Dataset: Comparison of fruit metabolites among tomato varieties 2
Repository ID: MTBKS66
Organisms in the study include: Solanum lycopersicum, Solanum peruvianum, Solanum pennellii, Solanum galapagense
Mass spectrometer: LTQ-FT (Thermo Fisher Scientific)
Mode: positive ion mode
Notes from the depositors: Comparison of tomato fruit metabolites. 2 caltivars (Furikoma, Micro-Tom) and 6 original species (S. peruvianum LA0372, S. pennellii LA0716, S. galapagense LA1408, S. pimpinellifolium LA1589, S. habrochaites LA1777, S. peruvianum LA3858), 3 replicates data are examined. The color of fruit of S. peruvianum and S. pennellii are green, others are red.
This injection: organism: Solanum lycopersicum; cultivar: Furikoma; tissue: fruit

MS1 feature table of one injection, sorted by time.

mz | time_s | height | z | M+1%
518.317 | 2198 | 1.2e4 | - | -
1253.534 | 2203 | 1.2e4 | - | -
1102.667 | 2203 | 7.8e3 | - | -
381.036 | 2205 | 2.0e4 | - | -
780.572 | 2205 | 1.7e4 | - | -
540.939 | 2205 | 1.6e4 | - | -
782.553 | 2207 | 4.6e4 | - | -
253.086 | 2207 | 1.8e4 | - | -
610.212 | 2207 | 7.0e3 | - | -
143.118 | 2208 | 9.7e3 | - | -
609.311 | 2208 | 5.7e3 | - | -
625.276 | 2212 | 4.6e3 | - | -
810.938 | 2214 | 1.4e4 | - | -
695.467 | 2214 | 1.0e4 | - | -
1118.688 | 2214 | 9.4e3 | - | -
540.621 | 2214 | 9.0e3 | 3 | 111
376.042 | 2216 | 4.0e4 | - | -
381.036 | 2216 | 2.2e4 | - | -
810.886 | 2216 | 1.2e4 | - | -
271.188 | 2216 | 1.2e4 | - | -
784.545 | 2216 | 4.6e3 | - | -
610.213 | 2217 | 7.8e3 | - | -
382.030 | 2224 | 1.6e4 | - | -
478.287 | 2226 | 4.1e4 | 1 | 24
249.207 | 2226 | 2.8e4 | - | -
810.381 | 2226 | 1.2e4 | - | -
478.305 | 2226 | 8.2e3 | - | -
236.185 | 2228 | 5.8e4 | - | -
381.036 | 2228 | 2.5e4 | - | -
785.582 | 2228 | 1.1e4 | - | -
541.275 | 2228 | 9.2e3 | - | -
812.420 | 2228 | 9.0e3 | - | -
198.185 | 2228 | 8.2e3 | - | -
249.203 | 2228 | 4.3e3 | - | -
142.098 | 2229 | 2.9e4 | - | -
1102.667 | 2229 | 6.5e3 | - | -
778.503 | 2229 | 5.6e3 | - | -
309.998 | 2231 | 1.7e4 | - | -
784.594 | 2231 | 9.6e3 | - | -
327.272 | 2231 | 8.8e3 | - | -
1119.693 | 2231 | 8.2e3 | - | -
207.159 | 2231 | 6.1e3 | - | -
1123.720 | 2231 | 5.0e3 | - | -
143.118 | 2233 | 7.9e3 | - | -
811.403 | 2234 | 1.5e4 | - | -
784.561 | 2234 | 1.0e4 | - | -
1123.645 | 2234 | 8.1e3 | - | -
611.272 | 2234 | 5.5e3 | - | -
470.348 | 2234 | 4.6e3 | - | -
280.248 | 2236 | 6.6e3 | - | -
376.022 | 2238 | 4.6e3 | - | -
381.036 | 2240 | 2.1e4 | - | -
470.358 | 2240 | 1.7e4 | - | -
810.885 | 2240 | 1.2e4 | - | -
1253.534 | 2240 | 7.3e3 | - | -
810.450 | 2240 | 6.1e3 | - | -
380.043 | 2240 | 5.5e3 | - | -
756.557 | 2241 | 9.6e3 | - | -
469.348 | 2241 | 9.4e3 | - | -
284.331 | 2243 | 4.4e4 | - | -
768.557 | 2243 | 1.3e4 | - | -
1495.791 | 2243 | 9.9e3 | - | -
381.036 | 2245 | 2.3e4 | - | -
382.030 | 2247 | 1.6e4 | - | -
143.118 | 2247 | 8.9e3 | - | -
332.332 | 2248 | 2.6e4 | - | -
142.098 | 2248 | 2.4e4 | - | -
772.551 | 2248 | 1.3e4 | - | -
378.047 | 2248 | 8.1e3 | - | -
780.587 | 2248 | 7.9e3 | - | -
1119.689 | 2248 | 7.2e3 | - | -
781.576 | 2248 | 6.1e3 | - | -
309.998 | 2250 | 1.7e4 | - | -
790.562 | 2250 | 1.2e4 | - | -
546.279 | 2252 | 1.1e4 | - | -
678.472 | 2252 | 1.1e4 | - | -
811.905 | 2254 | 6.6e3 | - | -
381.036 | 2256 | 1.7e4 | - | -
740.525 | 2256 | 9.5e3 | - | -
345.282 | 2256 | 7.4e3 | - | -
811.384 | 2256 | 6.3e3 | - | -
267.236 | 2256 | 5.8e3 | - | -
541.617 | 2257 | 1.2e4 | - | -
812.421 | 2257 | 1.0e4 | - | -
236.178 | 2259 | 5.6e3 | - | -
810.952 | 2259 | 5.0e3 | - | -
288.254 | 2261 | 2.7e4 | - | -
381.036 | 2261 | 2.1e4 | - | -
811.607 | 2261 | 9.6e3 | - | -
1253.537 | 2261 | 9.4e3 | - | -
611.278 | 2261 | 6.7e3 | - | -
1118.764 | 2261 | 6.2e3 | - | -
142.098 | 2263 | 2.0e4 | - | -
818.416 | 2263 | 1.4e4 | - | -
198.185 | 2263 | 8.7e3 | - | -
379.044 | 2263 | 6.5e3 | - | -
1120.735 | 2264 | 1.2e4 | - | -
143.061 | 2264 | 7.4e3 | - | -
786.584 | 2264 | 5.8e3 | - | -
783.608 | 2266 | 8.1e3 | - | -
327.272 | 2266 | 6.1e3 | - | -
380.042 | 2266 | 5.1e3 | - | -
308.001 | 2268 | 1.8e4 | - | -
778.558 | 2268 | 8.2e3 | - | -
478.287 | 2270 | 2.8e4 | 1 | 32
343.267 | 2270 | 1.1e4 | - | -
143.118 | 2270 | 7.7e3 | - | -
610.304 | 2271 | 7.2e3 | - | -
382.030 | 2273 | 1.3e4 | - | -
811.440 | 2273 | 5.7e3 | - | -
381.036 | 2275 | 2.0e4 | - | -
224.186 | 2275 | 8.9e3 | - | -
142.098 | 2276 | 2.2e4 | - | -
810.383 | 2276 | 1.2e4 | - | -
609.311 | 2276 | 8.4e3 | - | -
755.553 | 2276 | 4.3e3 | - | -
308.001 | 2278 | 1.3e4 | - | -
376.050 | 2278 | 4.2e3 | - | -
446.255 | 2280 | 1.8e4 | - | -
792.223 | 2280 | 9.1e3 | - | -
781.578 | 2280 | 8.4e3 | - | -
1139.618 | 2280 | 8.2e3 | - | -
432.248 | 2280 | 6.0e3 | - | -
867.376 | 2281 | 5.3e4 | 1 | 42
432.233 | 2281 | 2.7e4 | - | -
782.588 | 2281 | 2.4e4 | - | -
502.281 | 2281 | 2.1e4 | - | -
1196.783 | 2281 | 2.0e4 | 1 | 91
460.271 | 2281 | 1.5e4 | - | -
266.233 | 2283 | 3.6e4 | - | -
649.388 | 2283 | 2.5e4 | 1 | 36
794.241 | 2283 | 2.2e4 | - | -
453.169 | 2283 | 1.6e4 | - | -
415.221 | 2283 | 1.6e4 | - | -
1017.524 | 2283 | 1.1e4 | - | -
1194.771 | 2283 | 9.4e3 | - | -
380.042 | 2283 | 6.2e3 | - | -
778.576 | 2283 | 4.1e3 | - | -
780.588 | 2286 | 6.6e3 | - | -
249.206 | 2288 | 2.8e4 | - | -
198.185 | 2288 | 8.2e3 | - | -
1103.709 | 2290 | 1.3e4 | - | -
253.086 | 2292 | 1.6e4 | - | -
784.560 | 2292 | 6.1e3 | - | -
609.240 | 2294 | 7.9e3 | - | -
782.503 | 2294 | 6.8e3 | - | -
810.581 | 2294 | 4.5e3 | - | -
198.185 | 2295 | 9.5e3 | - | -
540.956 | 2295 | 8.4e3 | - | -
1118.690 | 2295 | 7.9e3 | 1 | 57
308.001 | 2299 | 1.6e4 | - | -
377.034 | 2301 | 5.4e3 | - | -
249.206 | 2303 | 3.2e4 | - | -
782.602 | 2303 | 1.4e4 | - | -
782.551 | 2304 | 5.1e4 | - | -
541.275 | 2304 | 9.4e3 | - | -
546.279 | 2304 | 8.0e3 | - | -
784.578 | 2308 | 5.1e4 | - | -
811.922 | 2308 | 3.0e4 | - | -
378.047 | 2308 | 1.0e4 | - | -
783.606 | 2308 | 8.4e3 | - | -
378.020 | 2308 | 5.9e3 | - | -
610.297 | 2310 | 1.4e4 | - | -
791.563 | 2310 | 4.9e3 | - | -
786.585 | 2311 | 1.0e4 | - | -
541.617 | 2311 | 9.8e3 | - | -
1124.647 | 2311 | 8.8e3 | - | -
782.551 | 2313 | 5.0e4 | 1 | 50
778.523 | 2313 | 2.3e4 | 1 | 56
142.098 | 2313 | 2.3e4 | - | -
309.998 | 2313 | 1.9e4 | - | -
540.939 | 2313 | 1.5e4 | - | -
742.541 | 2313 | 1.3e4 | - | -
811.403 | 2313 | 1.2e4 | - | -
469.348 | 2313 | 1.1e4 | - | -
756.557 | 2313 | 9.7e3 | - | -
778.559 | 2313 | 9.5e3 | - | -
326.377 | 2315 | 3.8e4 | - | -
266.233 | 2315 | 3.3e4 | - | -
341.251 | 2315 | 7.4e3 | - | -
819.419 | 2315 | 7.0e3 | - | -
1119.694 | 2315 | 7.0e3 | - | -
810.885 | 2317 | 1.3e4 | - | -
376.023 | 2317 | 6.8e3 | - | -
778.572 | 2319 | 3.9e3 | - | -
781.541 | 2320 | 1.1e4 | - | -
732.556 | 2320 | 1.1e4 | - | -
918.626 | 2320 | 8.7e3 | - | -
610.305 | 2322 | 7.8e3 | - | -
810.604 | 2324 | 1.8e4 | - | -
783.591 | 2325 | 1.3e4 | - | -
611.277 | 2325 | 5.9e3 | - | -
520.348 | 2327 | 2.9e4 | - | -
382.030 | 2327 | 1.4e4 | - | -
1253.538 | 2327 | 9.1e3 | - | -
546.280 | 2327 | 9.0e3 | - | -
520.333 | 2329 | 5.1e4 | 1 | 22
1118.731 | 2330 | 4.3e4 | - | -
781.541 | 2330 | 9.4e3 | - | -
610.214 | 2330 | 8.7e3 | - | -
